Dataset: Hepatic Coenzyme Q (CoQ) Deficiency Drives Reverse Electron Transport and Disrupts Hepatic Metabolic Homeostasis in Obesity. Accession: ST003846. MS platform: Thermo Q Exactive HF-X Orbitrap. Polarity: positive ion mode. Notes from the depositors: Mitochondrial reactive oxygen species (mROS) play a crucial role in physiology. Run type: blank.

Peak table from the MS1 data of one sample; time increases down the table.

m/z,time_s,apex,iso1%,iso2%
480.822,507,1.1e4,-,-
206.165,507,1.1e4,-,-
263.038,507,9.7e3,-,-
228.196,507,9.0e3,-,-
146.165,508,2.5e4,-,-
444.932,508,1.7e4,-,-
468.893,508,1.6e4,-,-
183.150,508,1.4e4,-,-
184.145,508,1.1e4,-,-
437.236,508,1.0e4,-,-
178.961,510,2.3e4,-,-
99.979,510,2.0e4,-,-
352.876,510,1.8e4,-,-
80.989,510,1.1e4,-,-
174.113,510,1.1e4,-,-
450.844,511,2.2e4,-,-
118.123,511,1.9e4,-,-
276.196,511,1.3e4,-,-
166.134,511,1.0e4,-,-
116.002,511,1.0e4,-,-
263.977,511,9.3e3,-,-
526.935,511,8.4e3,-,-
104.108,513,2.4e4,-,-
99.971,513,1.3e4,-,-
224.128,513,1.1e4,-,-
460.963,513,1.1e4,-,-
394.887,513,9.6e3,-,-
345.002,513,8.7e3,-,-
139.972,514,2.3e4,-,-
204.016,514,2.1e4,-,-
70.066,514,1.6e4,-,-
131.118,514,1.1e4,-,-
247.004,514,1.1e4,-,-
414.270,514,1.0e4,-,-
158.165,514,1.0e4,-,-
95.061,514,9.4e3,-,-
378.960,515,2.2e4,-,-
184.046,515,1.7e4,-,-
72.045,515,8.6e3,-,-
202.994,517,1.0e4,-,-
256.926,518,1.1e4,-,-
112.100,518,1.1e4,-,-
532.847,518,9.2e3,-,-
181.974,519,2.3e4,-,-
72.082,519,1.4e4,-,-
321.952,519,1.4e4,-,-
270.885,519,1.1e4,-,-
158.097,519,9.0e3,-,-
396.866,519,8.3e3,-,-
428.862,519,8.2e3,-,-
412.831,519,7.9e3,-,-
214.954,521,2.2e4,-,-
195.018,521,2.1e4,-,-
384.977,521,1.7e4,-,-
125.071,521,1.0e4,-,-
160.017,521,8.6e3,-,-
410.851,522,2.1e4,-,-
222.055,522,1.8e4,-,-
184.972,522,1.7e4,-,-
279.942,524,1.6e4,-,-
157.029,524,1.4e4,-,-
299.183,524,1.2e4,-,-
187.004,524,1.1e4,-,-
152.107,524,8.6e3,-,-
243.183,524,8.1e3,-,-
316.979,524,7.4e3,-,-
231.084,525,2.2e4,-,-
420.971,525,2.2e4,-,-
187.945,525,1.2e4,-,-
281.921,525,1.2e4,-,-
87.092,525,1.1e4,-,-
304.860,525,1.0e4,-,-
540.777,525,8.1e3,-,-
241.050,526,3.1e4,-,-
214.895,526,1.4e4,-,-
138.055,526,1.3e4,-,-
219.037,526,1.2e4,-,-
238.192,526,1.2e4,-,-
112.087,528,1.6e4,-,-
234.197,528,1.5e4,-,-
186.058,528,1.0e4,-,-
143.118,528,9.4e3,-,-
301.950,528,9.0e3,-,-
189.998,528,8.2e3,-,-
263.985,529,2.5e4,-,-
257.960,529,1.2e4,-,-
375.099,529,1.1e4,-,-
402.921,530,2.6e4,-,-
280.926,530,2.1e4,-,-
263.911,530,1.5e4,-,-
450.949,530,1.4e4,-,-
326.844,530,1.3e4,-,-
114.113,530,9.4e3,-,-
130.933,532,3.0e4,-,-
179.126,532,1.9e4,-,-
140.032,532,1.8e4,-,-
298.936,532,1.7e4,-,-
299.970,532,1.2e4,-,-
262.191,532,1.2e4,-,-
183.033,532,1.2e4,-,-
219.018,532,1.1e4,-,-
180.063,532,8.3e3,-,-
213.970,533,3.0e4,-,-
182.024,533,1.5e4,-,-
147.992,533,1.2e4,-,-
196.918,533,1.0e4,-,-
84.912,533,9.5e3,-,-
267.885,533,9.5e3,-,-
172.944,535,2.6e4,-,-
171.960,535,2.5e4,-,-
144.950,535,1.9e4,-,-
426.988,535,1.8e4,-,-
449.338,535,1.5e4,-,-
134.118,535,1.1e4,-,-
145.097,536,1.5e4,-,-
106.958,536,1.4e4,-,-
198.971,536,1.3e4,-,-
277.201,536,1.1e4,-,-
247.004,536,8.4e3,-,-
218.975,538,2.3e4,-,-
211.094,538,1.2e4,-,-
145.014,539,2.6e4,-,-
168.063,539,1.9e4,-,-
195.172,539,1.7e4,-,-
252.207,539,1.2e4,-,-
147.013,539,1.2e4,-,-
252.123,540,2.2e4,-,-
240.001,540,1.3e4,-,-
133.080,540,1.1e4,-,-
456.861,540,9.9e3,-,-
138.055,542,2.0e4,-,-
130.098,542,1.5e4,-,-
275.095,542,1.3e4,-,-
120.012,542,1.3e4,-,-
252.144,542,1.3e4,-,-
197.989,542,1.2e4,-,-
185.081,542,1.2e4,-,-
146.081,542,1.1e4,-,-
109.102,542,1.0e4,-,-
145.046,542,9.1e3,-,-
298.111,542,8.0e3,-,-
194.103,544,1.8e4,-,-
199.009,544,1.5e4,-,-
266.106,544,1.3e4,-,-
346.871,544,1.3e4,-,-
207.113,544,9.8e3,-,-
97.065,544,9.3e3,-,-
165.076,544,8.4e3,-,-
144.951,545,2.4e4,-,-
240.907,545,2.1e4,-,-
226.108,545,1.5e4,-,-
310.132,545,1.0e4,-,-
124.076,545,9.6e3,-,-
183.102,545,8.6e3,-,-
116.002,545,8.5e3,-,-
255.182,546,1.8e4,-,-
310.877,546,1.8e4,-,-
228.196,546,1.4e4,-,-
226.180,546,1.3e4,-,-
199.930,546,1.3e4,-,-
317.115,546,1.1e4,-,-
146.948,546,1.1e4,-,-
182.081,546,1.0e4,-,-
148.112,546,8.7e3,-,-
141.139,546,8.6e3,-,-
270.885,548,2.9e4,-,-
246.924,548,1.8e4,-,-
84.045,548,9.1e3,-,-
126.092,549,1.3e4,-,-
244.191,549,1.1e4,-,-
233.175,549,9.2e3,-,-
286.916,549,8.6e3,-,-
198.896,551,1.6e4,-,-
322.910,551,1.6e4,-,-
238.889,551,1.3e4,-,-
113.071,551,1.1e4,-,-
344.114,551,1.0e4,-,-
376.849,551,9.5e3,-,-
131.071,551,9.4e3,-,-
280.899,552,1.7e4,-,-
304.860,552,1.5e4,-,-
239.082,552,1.3e4,-,-
209.102,552,1.2e4,-,-
283.045,552,1.2e4,-,-
114.070,552,1.1e4,-,-
257.073,552,1.0e4,-,-
251.047,552,9.8e3,-,-
143.082,554,1.1e4,-,-
117.091,554,8.7e3,-,-
141.066,555,1.3e4,-,-
116.071,555,1.2e4,-,-
222.074,555,9.7e3,-,-
325.143,555,6.9e3,-,-
223.116,556,1.3e4,-,-
456.861,556,9.9e3,-,-
111.056,558,1.3e4,-,-
272.186,558,1.0e4,-,-
72.045,558,1.0e4,-,-
152.949,558,1.0e4,-,-
203.035,558,9.6e3,-,-
225.196,558,8.0e3,-,-
199.144,558,7.7e3,-,-
326.844,559,1.1e4,-,-
353.266,559,8.8e3,-,-
175.083,559,7.8e3,-,-
98.061,561,1.0e4,-,-
224.128,562,1.1e4,-,-
294.228,562,9.3e3,-,-
110.061,564,9.8e3,-,-
156.102,564,8.0e3,-,-
336.129,565,1.5e4,-,-
243.183,565,1.1e4,-,-
171.960,565,9.9e3,-,-
426.883,565,9.5e3,-,-
209.102,565,8.7e3,-,-
352.876,565,8.2e3,-,-
121.029,565,8.2e3,-,-
222.149,565,7.7e3,-,-
181.982,565,7.2e3,-,-
244.191,567,1.2e4,-,-
293.209,567,1.2e4,-,-
242.175,568,9.7e3,-,-
273.167,568,7.8e3,-,-
224.882,570,2.1e4,-,-
252.940,570,8.9e3,-,-
197.989,570,8.7e3,-,-
162.907,571,3.1e4,-,-
174.973,571,1.4e4,-,-
382.301,571,1.2e4,-,-
131.118,571,1.1e4,-,-
148.112,571,9.2e3,-,-
380.900,571,7.7e3,-,-
208.181,573,2.4e4,-,-
182.081,573,1.2e4,-,-
175.083,573,1.2e4,-,-
152.127,573,1.1e4,-,-
290.853,573,1.1e4,-,-
131.163,573,1.0e4,-,-
133.076,574,1.8e4,-,-
186.186,574,1.2e4,-,-
214.895,574,8.8e3,-,-
78.956,574,7.6e3,-,-
199.169,575,1.1e4,-,-
172.146,575,1.1e4,-,-
229.236,575,1.1e4,-,-
520.333,575,1.1e4,-,-
152.107,575,9.5e3,-,-
166.052,575,9.0e3,-,-
166.134,577,9.0e3,-,-
90.056,578,1.4e4,-,-
486.865,579,1.3e4,-,-
101.060,579,1.2e4,-,-
195.100,579,1.0e4,-,-
272.186,579,8.8e3,-,-
212.165,579,7.5e3,-,-
169.127,580,1.9e4,-,-
127.076,580,1.2e4,-,-
209.102,580,1.2e4,-,-
200.201,580,1.1e4,-,-
424.864,580,1.0e4,-,-
81.045,580,8.1e3,-,-
223.097,582,1.4e4,-,-
206.165,582,1.1e4,-,-
102.055,582,8.4e3,-,-
252.940,582,7.9e3,-,-
501.199,583,1.5e4,-,-
70.066,583,1.3e4,-,-
97.065,583,1.1e4,-,-
298.111,583,1.0e4,-,-
172.944,583,1.0e4,-,-
241.105,583,1.0e4,-,-
95.061,583,9.9e3,-,-
172.133,583,9.2e3,-,-
215.126,585,1.3e4,-,-
197.989,585,1.1e4,-,-
346.132,585,1.0e4,-,-
157.029,585,1.0e4,-,-
210.110,585,1.0e4,-,-
183.102,585,8.8e3,-,-
419.316,585,7.9e3,-,-
324.147,586,1.3e4,-,-
150.113,586,1.1e4,-,-
139.988,586,1.0e4,-,-
161.024,586,9.9e3,-,-
157.084,588,2.6e4,-,-
133.134,588,2.6e4,-,-
360.128,588,1.7e4,-,-
114.114,588,1.3e4,-,-
273.167,588,9.2e3,-,-
263.985,588,9.2e3,-,-
143.082,588,9.0e3,-,-
188.958,588,8.6e3,-,-
274.894,588,7.7e3,-,-
371.163,589,2.5e4,-,-
317.115,589,1.6e4,-,-
262.192,589,1.1e4,-,-
240.918,589,1.1e4,-,-
186.058,589,9.5e3,-,-
199.144,589,9.0e3,-,-
150.128,589,8.6e3,-,-
360.147,590,1.9e4,-,-
245.045,590,1.2e4,-,-
211.094,590,9.7e3,-,-
425.287,590,9.6e3,-,-
236.212,590,9.4e3,-,-
316.188,592,2.7e4,-,-
401.174,592,1.3e4,-,-
399.347,592,1.3e4,-,-
316.082,592,1.1e4,-,-
225.196,592,1.1e4,-,-
278.903,592,9.9e3,-,-
418.848,593,1.3e4,-,-
226.108,593,1.0e4,-,-
288.290,593,9.4e3,-,-
131.118,594,1.4e4,-,-
218.896,594,1.4e4,-,-
388.342,594,1.2e4,-,-
180.063,594,1.2e4,-,-
252.928,594,1.1e4,-,-
141.066,594,1.1e4,-,-
152.107,594,9.0e3,-,-
241.059,594,8.1e3,-,-
94.066,596,1.4e4,-,-
170.118,596,1.3e4,-,-
130.106,596,9.4e3,-,-
75.056,596,8.6e3,-,-
219.186,597,1.2e4,-,-
242.106,597,1.0e4,-,-
158.097,597,1.0e4,-,-
281.090,597,8.8e3,-,-
265.887,597,8.2e3,-,-
403.151,597,7.4e3,-,-
106.958,599,1.1e4,-,-
175.119,599,1.1e4,-,-
284.867,599,9.5e3,-,-
317.115,600,1.3e4,-,-
125.071,600,1.2e4,-,-
231.084,600,1.2e4,-,-
95.086,600,1.1e4,-,-
344.114,600,1.1e4,-,-
316.212,600,1.0e4,-,-
131.163,600,8.3e3,-,-
316.904,600,8.0e3,-,-
139.972,602,1.2e4,-,-
432.900,602,9.8e3,-,-
212.165,602,9.6e3,-,-
223.116,603,1.3e4,-,-
321.131,605,1.4e4,-,-
429.240,605,1.2e4,-,-
233.175,605,8.9e3,-,-
109.102,606,1.3e4,-,-
290.884,606,1.0e4,-,-
283.045,606,9.8e3,-,-
148.112,606,9.8e3,-,-
146.948,606,8.7e3,-,-
170.097,608,1.2e4,-,-
359.371,608,1.1e4,-,-
186.058,608,1.0e4,-,-
182.165,608,9.7e3,-,-
380.901,608,9.1e3,-,-
209.139,608,9.0e3,-,-
153.139,608,8.1e3,-,-
368.841,609,1.2e4,-,-
78.956,609,7.8e3,-,-
457.162,611,1.1e4,-,-
266.173,612,1.8e4,-,-
195.174,612,1.1e4,-,-
234.197,612,1.1e4,-,-
153.074,612,1.1e4,-,-
188.958,612,9.8e3,-,-
143.118,612,9.0e3,-,-
143.082,612,7.6e3,-,-
152.107,612,7.2e3,-,-
394.301,614,1.8e4,-,-
197.989,614,1.2e4,-,-
113.071,614,9.5e3,-,-
184.920,615,1.5e4,-,-
193.144,615,1.3e4,-,-
425.287,615,1.1e4,-,-
127.076,615,1.0e4,-,-
263.985,615,9.6e3,-,-
272.186,615,9.2e3,-,-
266.119,615,8.7e3,-,-
117.091,615,6.8e3,-,-
408.938,617,1.1e4,-,-
118.123,617,9.6e3,-,-
186.186,618,1.2e4,-,-
154.086,618,1.0e4,-,-
120.012,618,1.0e4,-,-
184.889,618,9.3e3,-,-
344.152,620,8.7e3,-,-
172.146,620,8.5e3,-,-
222.074,621,1.2e4,-,-
298.111,623,9.8e3,-,-
196.155,623,9.3e3,-,-
124.076,623,8.0e3,-,-
240.005,624,8.3e3,-,-
149.129,626,2.0e4,-,-
242.105,627,1.1e4,-,-
429.240,627,1.1e4,-,-
